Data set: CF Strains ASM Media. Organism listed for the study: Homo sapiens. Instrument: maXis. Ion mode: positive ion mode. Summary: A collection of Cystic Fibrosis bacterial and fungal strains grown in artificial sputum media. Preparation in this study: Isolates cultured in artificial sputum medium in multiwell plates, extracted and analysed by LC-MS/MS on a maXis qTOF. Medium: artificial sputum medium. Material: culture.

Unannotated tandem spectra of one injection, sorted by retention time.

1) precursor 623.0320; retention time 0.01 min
m/z: 248.974, rel: 129; m/z: 270.991, rel: 97; m/z: 288.911, rel: 131; m/z: 310.999, rel: 131; m/z: 331.957, rel: 245; m/z: 335.996, rel: 128; m/z: 351.964, rel: 110; m/z: 353.966, rel: 104; m/z: 355.004, rel: 124; m/z: 391.977, rel: 95; m/z: 393.971, rel: 468; m/z: 413.979, rel: 243; m/z: 415.981, rel: 199; m/z: 455.987, rel: 95; m/z: 457.980, rel: 147; m/z: 475.993, rel: 259; m/z: 477.993, rel: 404; m/z: 478.994, rel: 155; m/z: 540.006, rel: 868; m/z: 541.010, rel: 145; m/z: 558.018, rel: 213; m/z: 623.037, rel: 999

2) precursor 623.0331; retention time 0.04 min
m/z: 230.970, rel: 113; m/z: 291.944, rel: 79; m/z: 349.022, rel: 133; m/z: 351.960, rel: 135; m/z: 354.959, rel: 113; m/z: 370.968, rel: 121; m/z: 393.975, rel: 122; m/z: 395.814, rel: 113; m/z: 415.966, rel: 234; m/z: 455.990, rel: 185; m/z: 475.989, rel: 83; m/z: 477.987, rel: 327; m/z: 478.992, rel: 88; m/z: 540.007, rel: 580; m/z: 541.011, rel: 85; m/z: 558.015, rel: 180; m/z: 558.086, rel: 112; m/z: 560.021, rel: 146; m/z: 623.034, rel: 999

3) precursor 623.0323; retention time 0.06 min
m/z: 106.049, rel: 154; m/z: 245.940, rel: 130; m/z: 290.989, rel: 151; m/z: 291.976, rel: 182; m/z: 316.941, rel: 158; m/z: 329.964, rel: 154; m/z: 331.944, rel: 151; m/z: 349.963, rel: 154; m/z: 415.970, rel: 126; m/z: 417.960, rel: 105; m/z: 437.958, rel: 151; m/z: 455.981, rel: 172; m/z: 475.991, rel: 116; m/z: 477.989, rel: 722; m/z: 494.003, rel: 142; m/z: 496.002, rel: 196; m/z: 540.007, rel: 545; m/z: 540.984, rel: 182; m/z: 558.015, rel: 144; m/z: 623.028, rel: 999

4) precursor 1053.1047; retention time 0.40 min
m/z: 132.097, rel: 140; m/z: 147.133, rel: 70; m/z: 175.125, rel: 85; m/z: 190.013, rel: 49; m/z: 227.078, rel: 77; m/z: 466.282, rel: 73; m/z: 483.151, rel: 74; m/z: 922.007, rel: 999; m/z: 922.503, rel: 82; m/z: 923.013, rel: 264

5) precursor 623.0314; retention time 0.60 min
m/z: 136.058, rel: 270; m/z: 174.045, rel: 289; m/z: 187.072, rel: 216; m/z: 208.998, rel: 279; m/z: 215.009, rel: 209; m/z: 226.023, rel: 190; m/z: 282.850, rel: 212; m/z: 290.050, rel: 216; m/z: 331.956, rel: 273; m/z: 332.071, rel: 187; m/z: 338.090, rel: 232; m/z: 351.955, rel: 308; m/z: 393.968, rel: 533; m/z: 413.978, rel: 247; m/z: 455.999, rel: 270; m/z: 475.986, rel: 244; m/z: 477.990, rel: 425; m/z: 539.075, rel: 219; m/z: 540.006, rel: 999; m/z: 541.013, rel: 219; m/z: 558.018, rel: 460; m/z: 623.035, rel: 653

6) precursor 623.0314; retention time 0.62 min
m/z: 152.059, rel: 187; m/z: 166.926, rel: 210; m/z: 216.083, rel: 210; m/z: 287.953, rel: 164; m/z: 307.091, rel: 220; m/z: 309.955, rel: 210; m/z: 322.053, rel: 217; m/z: 348.958, rel: 207; m/z: 351.961, rel: 223; m/z: 393.974, rel: 171; m/z: 411.983, rel: 174; m/z: 413.984, rel: 141; m/z: 426.043, rel: 233; m/z: 455.983, rel: 286; m/z: 475.993, rel: 230; m/z: 477.992, rel: 460; m/z: 540.006, rel: 838; m/z: 558.020, rel: 345; m/z: 623.028, rel: 999

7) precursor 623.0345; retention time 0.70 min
m/z: 183.956, rel: 193; m/z: 206.967, rel: 183; m/z: 267.932, rel: 189; m/z: 290.924, rel: 141; m/z: 306.089, rel: 331; m/z: 311.954, rel: 129; m/z: 331.961, rel: 168; m/z: 332.076, rel: 253; m/z: 351.959, rel: 126; m/z: 371.972, rel: 183; m/z: 393.973, rel: 292; m/z: 415.970, rel: 214; m/z: 455.992, rel: 205; m/z: 475.991, rel: 232; m/z: 477.985, rel: 692; m/z: 495.992, rel: 159; m/z: 540.011, rel: 999; m/z: 540.134, rel: 247; m/z: 558.018, rel: 283; m/z: 612.116, rel: 199; m/z: 623.033, rel: 885

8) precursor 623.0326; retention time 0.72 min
m/z: 112.049, rel: 162; m/z: 136.067, rel: 169; m/z: 137.053, rel: 179; m/z: 168.995, rel: 157; m/z: 269.930, rel: 227; m/z: 290.056, rel: 134; m/z: 290.941, rel: 164; m/z: 306.083, rel: 172; m/z: 309.952, rel: 157; m/z: 333.947, rel: 199; m/z: 334.948, rel: 162; m/z: 340.086, rel: 192; m/z: 344.030, rel: 169; m/z: 345.027, rel: 172; m/z: 351.968, rel: 184; m/z: 353.965, rel: 192; m/z: 393.970, rel: 227; m/z: 477.991, rel: 234; m/z: 540.004, rel: 999; m/z: 558.076, rel: 169; m/z: 615.075, rel: 182; m/z: 623.029, rel: 894

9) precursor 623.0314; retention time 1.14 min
m/z: 167.083, rel: 153; m/z: 246.928, rel: 143; m/z: 270.002, rel: 162; m/z: 274.947, rel: 150; m/z: 285.955, rel: 165; m/z: 331.005, rel: 136; m/z: 393.973, rel: 287; m/z: 413.976, rel: 230; m/z: 414.984, rel: 134; m/z: 415.974, rel: 221; m/z: 438.187, rel: 148; m/z: 455.989, rel: 219; m/z: 456.989, rel: 136; m/z: 475.997, rel: 282; m/z: 480.015, rel: 148; m/z: 530.205, rel: 136; m/z: 531.781, rel: 181; m/z: 540.008, rel: 634; m/z: 541.007, rel: 160; m/z: 558.011, rel: 188; m/z: 602.007, rel: 226; m/z: 623.025, rel: 999

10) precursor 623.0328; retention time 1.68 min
m/z: 102.057, rel: 123; m/z: 149.948, rel: 110; m/z: 173.092, rel: 125; m/z: 249.061, rel: 144; m/z: 329.959, rel: 122; m/z: 331.964, rel: 108; m/z: 352.955, rel: 135; m/z: 393.972, rel: 194; m/z: 413.972, rel: 196; m/z: 418.771, rel: 123; m/z: 455.986, rel: 203; m/z: 457.977, rel: 112; m/z: 475.999, rel: 123; m/z: 477.982, rel: 173; m/z: 478.012, rel: 125; m/z: 531.075, rel: 133; m/z: 540.009, rel: 999; m/z: 541.007, rel: 150; m/z: 558.013, rel: 374; m/z: 560.026, rel: 116; m/z: 617.992, rel: 114; m/z: 623.033, rel: 537

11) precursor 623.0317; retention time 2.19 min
m/z: 130.054, rel: 281; m/z: 133.996, rel: 255; m/z: 204.971, rel: 260; m/z: 227.989, rel: 389; m/z: 232.932, rel: 329; m/z: 245.930, rel: 363; m/z: 268.215, rel: 255; m/z: 270.931, rel: 489; m/z: 291.939, rel: 264; m/z: 358.763, rel: 281; m/z: 393.972, rel: 402; m/z: 438.038, rel: 298; m/z: 455.979, rel: 402; m/z: 475.995, rel: 368; m/z: 477.990, rel: 459; m/z: 496.007, rel: 260; m/z: 528.001, rel: 320; m/z: 540.005, rel: 999; m/z: 541.013, rel: 441; m/z: 542.020, rel: 255; m/z: 558.021, rel: 476; m/z: 623.032, rel: 943

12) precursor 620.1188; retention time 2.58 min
m/z: 97.032, rel: 380; m/z: 112.049, rel: 999; m/z: 113.057, rel: 380; m/z: 136.065, rel: 400; m/z: 140.893, rel: 406; m/z: 152.062, rel: 353; m/z: 161.064, rel: 386; m/z: 191.049, rel: 433; m/z: 216.079, rel: 340; m/z: 229.109, rel: 406; m/z: 231.802, rel: 400; m/z: 250.093, rel: 486; m/z: 348.068, rel: 340; m/z: 366.071, rel: 333; m/z: 412.047, rel: 360; m/z: 429.217, rel: 360; m/z: 461.227, rel: 380; m/z: 467.223, rel: 426; m/z: 502.247, rel: 393; m/z: 516.256, rel: 340; m/z: 540.001, rel: 333; m/z: 571.710, rel: 446

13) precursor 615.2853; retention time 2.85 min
m/z: 112.052, rel: 175; m/z: 112.121, rel: 106; m/z: 115.089, rel: 317; m/z: 127.086, rel: 183; m/z: 130.106, rel: 106; m/z: 141.103, rel: 168; m/z: 143.122, rel: 124; m/z: 171.078, rel: 178; m/z: 181.093, rel: 131; m/z: 187.101, rel: 136; m/z: 211.107, rel: 118; m/z: 216.087, rel: 104; m/z: 240.131, rel: 343; m/z: 247.113, rel: 999; m/z: 308.131, rel: 104; m/z: 351.168, rel: 154; m/z: 359.185, rel: 113; m/z: 369.175, rel: 158; m/z: 370.185, rel: 168; m/z: 406.200, rel: 106; m/z: 414.258, rel: 107; m/z: 615.279, rel: 388

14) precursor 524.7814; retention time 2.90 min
m/z: 91.043, rel: 159; m/z: 102.063, rel: 174; m/z: 127.087, rel: 259; m/z: 128.100, rel: 152; m/z: 147.115, rel: 165; m/z: 155.084, rel: 456; m/z: 169.102, rel: 150; m/z: 187.108, rel: 235; m/z: 199.114, rel: 206; m/z: 199.154, rel: 154; m/z: 203.105, rel: 416; m/z: 244.126, rel: 422; m/z: 245.115, rel: 177; m/z: 260.125, rel: 391; m/z: 295.130, rel: 156; m/z: 342.166, rel: 999; m/z: 342.217, rel: 219; m/z: 352.138, rel: 161; m/z: 357.174, rel: 367; m/z: 396.218, rel: 203; m/z: 400.682, rel: 163; m/z: 459.204, rel: 172

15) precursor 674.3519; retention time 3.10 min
m/z: 86.062, rel: 144; m/z: 147.076, rel: 210; m/z: 155.079, rel: 233; m/z: 189.109, rel: 225; m/z: 215.138, rel: 142; m/z: 229.124, rel: 161; m/z: 229.151, rel: 146; m/z: 244.129, rel: 999; m/z: 244.178, rel: 155; m/z: 245.136, rel: 183; m/z: 257.124, rel: 142; m/z: 261.122, rel: 192; m/z: 262.121, rel: 169; m/z: 268.165, rel: 220; m/z: 360.177, rel: 155; m/z: 407.196, rel: 297; m/z: 458.737, rel: 144; m/z: 504.250, rel: 216; m/z: 505.250, rel: 161; m/z: 543.878, rel: 140; m/z: 544.258, rel: 140; m/z: 547.276, rel: 144

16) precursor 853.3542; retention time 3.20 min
m/z: 143.084, rel: 286; m/z: 155.085, rel: 165; m/z: 171.074, rel: 168; m/z: 201.128, rel: 176; m/z: 229.128, rel: 184; m/z: 232.084, rel: 189; m/z: 286.985, rel: 160; m/z: 343.128, rel: 173; m/z: 354.113, rel: 168; m/z: 358.104, rel: 202; m/z: 368.192, rel: 168; m/z: 397.204, rel: 170; m/z: 407.192, rel: 999; m/z: 408.206, rel: 215; m/z: 453.209, rel: 165; m/z: 522.257, rel: 202; m/z: 559.287, rel: 160; m/z: 645.262, rel: 165; m/z: 682.405, rel: 184; m/z: 715.310, rel: 239; m/z: 720.310, rel: 160; m/z: 850.651, rel: 210

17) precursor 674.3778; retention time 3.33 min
m/z: 172.063, rel: 133; m/z: 187.111, rel: 126; m/z: 211.090, rel: 126; m/z: 234.099, rel: 128; m/z: 281.079, rel: 137; m/z: 286.135, rel: 214; m/z: 307.155, rel: 178; m/z: 318.191, rel: 153; m/z: 331.113, rel: 135; m/z: 333.149, rel: 126; m/z: 390.121, rel: 130; m/z: 399.180, rel: 128; m/z: 399.209, rel: 142; m/z: 409.673, rel: 182; m/z: 410.236, rel: 140; m/z: 411.207, rel: 185; m/z: 420.172, rel: 146; m/z: 462.224, rel: 175; m/z: 503.196, rel: 137; m/z: 539.278, rel: 158; m/z: 569.303, rel: 140; m/z: 674.385, rel: 999

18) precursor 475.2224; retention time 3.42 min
m/z: 96.061, rel: 119; m/z: 104.053, rel: 114; m/z: 130.056, rel: 163; m/z: 140.109, rel: 112; m/z: 171.081, rel: 203; m/z: 182.085, rel: 119; m/z: 185.126, rel: 114; m/z: 198.131, rel: 114; m/z: 210.120, rel: 126; m/z: 216.151, rel: 126; m/z: 219.080, rel: 369; m/z: 229.121, rel: 110; m/z: 229.157, rel: 999; m/z: 244.125, rel: 112; m/z: 246.109, rel: 114; m/z: 250.118, rel: 123; m/z: 314.208, rel: 126; m/z: 357.206, rel: 114; m/z: 372.081, rel: 132; m/z: 380.887, rel: 115; m/z: 400.953, rel: 123; m/z: 436.159, rel: 134

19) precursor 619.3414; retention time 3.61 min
m/z: 120.082, rel: 254; m/z: 129.099, rel: 337; m/z: 143.115, rel: 284; m/z: 155.096, rel: 314; m/z: 171.798, rel: 314; m/z: 188.085, rel: 240; m/z: 194.084, rel: 251; m/z: 228.135, rel: 576; m/z: 229.155, rel: 329; m/z: 270.146, rel: 266; m/z: 351.962, rel: 262; m/z: 355.938, rel: 251; m/z: 358.191, rel: 243; m/z: 369.360, rel: 262; m/z: 392.215, rel: 326; m/z: 393.972, rel: 595; m/z: 468.233, rel: 243; m/z: 477.990, rel: 479; m/z: 478.966, rel: 258; m/z: 539.998, rel: 999; m/z: 541.010, rel: 303; m/z: 616.289, rel: 629

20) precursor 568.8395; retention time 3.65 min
m/z: 91.056, rel: 141; m/z: 110.076, rel: 131; m/z: 112.115, rel: 143; m/z: 115.087, rel: 129; m/z: 140.109, rel: 123; m/z: 160.042, rel: 266; m/z: 173.118, rel: 125; m/z: 182.184, rel: 115; m/z: 189.134, rel: 123; m/z: 198.125, rel: 123; m/z: 230.114, rel: 999; m/z: 329.179, rel: 183; m/z: 361.143, rel: 131; m/z: 394.084, rel: 119; m/z: 401.168, rel: 131; m/z: 404.747, rel: 129; m/z: 425.211, rel: 127; m/z: 439.245, rel: 117; m/z: 446.175, rel: 141; m/z: 458.090, rel: 115; m/z: 467.274, rel: 121; m/z: 473.249, rel: 149

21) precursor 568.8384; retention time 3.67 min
m/z: 129.106, rel: 174; m/z: 132.061, rel: 126; m/z: 160.045, rel: 176; m/z: 193.038, rel: 115; m/z: 198.112, rel: 121; m/z: 213.088, rel: 191; m/z: 225.129, rel: 136; m/z: 225.162, rel: 109; m/z: 230.114, rel: 999; m/z: 231.114, rel: 262; m/z: 264.139, rel: 114; m/z: 274.078, rel: 110; m/z: 283.159, rel: 121; m/z: 342.223, rel: 112; m/z: 350.121, rel: 169; m/z: 397.232, rel: 119; m/z: 428.196, rel: 138; m/z: 429.172, rel: 115; m/z: 540.036, rel: 126; m/z: 551.787, rel: 131; m/z: 553.338, rel: 109; m/z: 566.276, rel: 131

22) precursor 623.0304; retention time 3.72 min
m/z: 110.075, rel: 248; m/z: 127.101, rel: 258; m/z: 130.092, rel: 234; m/z: 136.077, rel: 251; m/z: 163.081, rel: 230; m/z: 192.101, rel: 234; m/z: 195.114, rel: 255; m/z: 207.959, rel: 269; m/z: 227.063, rel: 255; m/z: 229.990, rel: 283; m/z: 259.100, rel: 251; m/z: 311.944, rel: 297; m/z: 329.961, rel: 234; m/z: 341.188, rel: 258; m/z: 358.173, rel: 329; m/z: 417.946, rel: 237; m/z: 460.000, rel: 230; m/z: 477.987, rel: 485; m/z: 540.006, rel: 999; m/z: 558.020, rel: 436; m/z: 576.832, rel: 308; m/z: 623.034, rel: 828

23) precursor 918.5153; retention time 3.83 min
m/z: 112.052, rel: 472; m/z: 145.098, rel: 645; m/z: 180.936, rel: 574; m/z: 297.156, rel: 456; m/z: 316.159, rel: 590; m/z: 317.121, rel: 503; m/z: 341.231, rel: 543; m/z: 416.111, rel: 496; m/z: 444.171, rel: 621; m/z: 456.297, rel: 566; m/z: 474.123, rel: 582; m/z: 498.252, rel: 496; m/z: 569.289, rel: 559; m/z: 591.325, rel: 582; m/z: 594.287, rel: 488; m/z: 604.243, rel: 519; m/z: 674.347, rel: 488; m/z: 686.259, rel: 464; m/z: 787.421, rel: 716; m/z: 837.220, rel: 464; m/z: 876.347, rel: 464; m/z: 918.513, rel: 999

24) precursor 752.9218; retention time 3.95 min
m/z: 120.081, rel: 262; m/z: 183.149, rel: 166; m/z: 215.140, rel: 600; m/z: 216.143, rel: 217; m/z: 226.153, rel: 189; m/z: 227.102, rel: 250; m/z: 299.136, rel: 247; m/z: 316.196, rel: 156; m/z: 340.161, rel: 230; m/z: 415.183, rel: 197; m/z: 453.250, rel: 270; m/z: 453.308, rel: 161; m/z: 541.292, rel: 192; m/z: 545.283, rel: 209; m/z: 604.302, rel: 164; m/z: 635.354, rel: 323; m/z: 636.331, rel: 265; m/z: 637.346, rel: 189; m/z: 638.356, rel: 166; m/z: 653.363, rel: 999; m/z: 654.355, rel: 179; m/z: 655.393, rel: 182

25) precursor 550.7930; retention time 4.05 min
m/z: 136.077, rel: 187; m/z: 158.099, rel: 134; m/z: 183.157, rel: 152; m/z: 203.100, rel: 118; m/z: 213.086, rel: 160; m/z: 215.155, rel: 134; m/z: 217.134, rel: 311; m/z: 230.112, rel: 999; m/z: 232.117, rel: 118; m/z: 235.144, rel: 213; m/z: 244.134, rel: 171; m/z: 249.182, rel: 132; m/z: 287.153, rel: 118; m/z: 314.190, rel: 142; m/z: 323.253, rel: 122; m/z: 326.201, rel: 136; m/z: 337.225, rel: 213; m/z: 378.021, rel: 118; m/z: 382.844, rel: 120; m/z: 419.227, rel: 152; m/z: 482.225, rel: 146; m/z: 508.019, rel: 132

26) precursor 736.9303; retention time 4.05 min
m/z: 120.079, rel: 229; m/z: 130.047, rel: 116; m/z: 176.078, rel: 120; m/z: 183.154, rel: 114; m/z: 187.105, rel: 118; m/z: 213.125, rel: 999; m/z: 217.148, rel: 137; m/z: 241.143, rel: 110; m/z: 245.126, rel: 123; m/z: 277.153, rel: 110; m/z: 286.137, rel: 123; m/z: 308.162, rel: 114; m/z: 313.201, rel: 172; m/z: 329.224, rel: 110; m/z: 438.279, rel: 123; m/z: 473.262, rel: 120; m/z: 505.294, rel: 116; m/z: 535.390, rel: 114; m/z: 638.363, rel: 112; m/z: 669.300, rel: 137; m/z: 700.312, rel: 112; m/z: 734.418, rel: 149

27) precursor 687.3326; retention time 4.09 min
m/z: 86.108, rel: 98; m/z: 116.069, rel: 93; m/z: 116.089, rel: 90; m/z: 120.083, rel: 95; m/z: 127.056, rel: 102; m/z: 129.106, rel: 150; m/z: 169.140, rel: 105; m/z: 200.190, rel: 92; m/z: 212.103, rel: 144; m/z: 213.160, rel: 101; m/z: 217.082, rel: 144; m/z: 229.156, rel: 999; m/z: 288.122, rel: 112; m/z: 302.279, rel: 124; m/z: 422.239, rel: 115; m/z: 440.254, rel: 284; m/z: 441.256, rel: 150; m/z: 445.218, rel: 133; m/z: 514.243, rel: 105; m/z: 544.280, rel: 92; m/z: 619.263, rel: 120; m/z: 685.326, rel: 92

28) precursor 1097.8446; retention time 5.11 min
m/z: 139.124, rel: 92; m/z: 140.071, rel: 104; m/z: 345.159, rel: 105; m/z: 346.146, rel: 115; m/z: 352.951, rel: 112; m/z: 451.164, rel: 100; m/z: 482.993, rel: 118; m/z: 538.263, rel: 91; m/z: 538.914, rel: 395; m/z: 539.914, rel: 171; m/z: 540.913, rel: 999; m/z: 541.921, rel: 310; m/z: 542.910, rel: 519; m/z: 543.903, rel: 95; m/z: 560.893, rel: 632; m/z: 561.893, rel: 171; m/z: 562.898, rel: 527; m/z: 564.898, rel: 170; m/z: 647.273, rel: 112; m/z: 861.340, rel: 102; m/z: 959.914, rel: 100; m/z: 1095.754, rel: 110

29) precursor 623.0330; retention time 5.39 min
m/z: 125.994, rel: 338; m/z: 129.106, rel: 311; m/z: 186.958, rel: 317; m/z: 288.948, rel: 387; m/z: 289.944, rel: 344; m/z: 329.952, rel: 333; m/z: 409.170, rel: 322; m/z: 411.973, rel: 311; m/z: 414.993, rel: 306; m/z: 415.968, rel: 731; m/z: 416.407, rel: 349; m/z: 435.984, rel: 377; m/z: 453.972, rel: 366; m/z: 477.990, rel: 431; m/z: 478.981, rel: 338; m/z: 515.609, rel: 442; m/z: 533.267, rel: 355; m/z: 540.003, rel: 999; m/z: 540.105, rel: 382; m/z: 560.284, rel: 311; m/z: 603.412, rel: 355; m/z: 623.034, rel: 464

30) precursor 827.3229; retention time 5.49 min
m/z: 175.109, rel: 99; m/z: 186.076, rel: 86; m/z: 214.008, rel: 88; m/z: 220.034, rel: 105; m/z: 246.881, rel: 103; m/z: 283.119, rel: 146; m/z: 290.101, rel: 95; m/z: 298.912, rel: 90; m/z: 360.278, rel: 92; m/z: 381.806, rel: 90; m/z: 418.047, rel: 101; m/z: 425.156, rel: 999; m/z: 425.243, rel: 86; m/z: 426.260, rel: 93; m/z: 427.308, rel: 99; m/z: 493.089, rel: 84; m/z: 519.236, rel: 84; m/z: 572.176, rel: 99; m/z: 590.923, rel: 105; m/z: 625.426, rel: 121; m/z: 643.999, rel: 86; m/z: 729.032, rel: 109
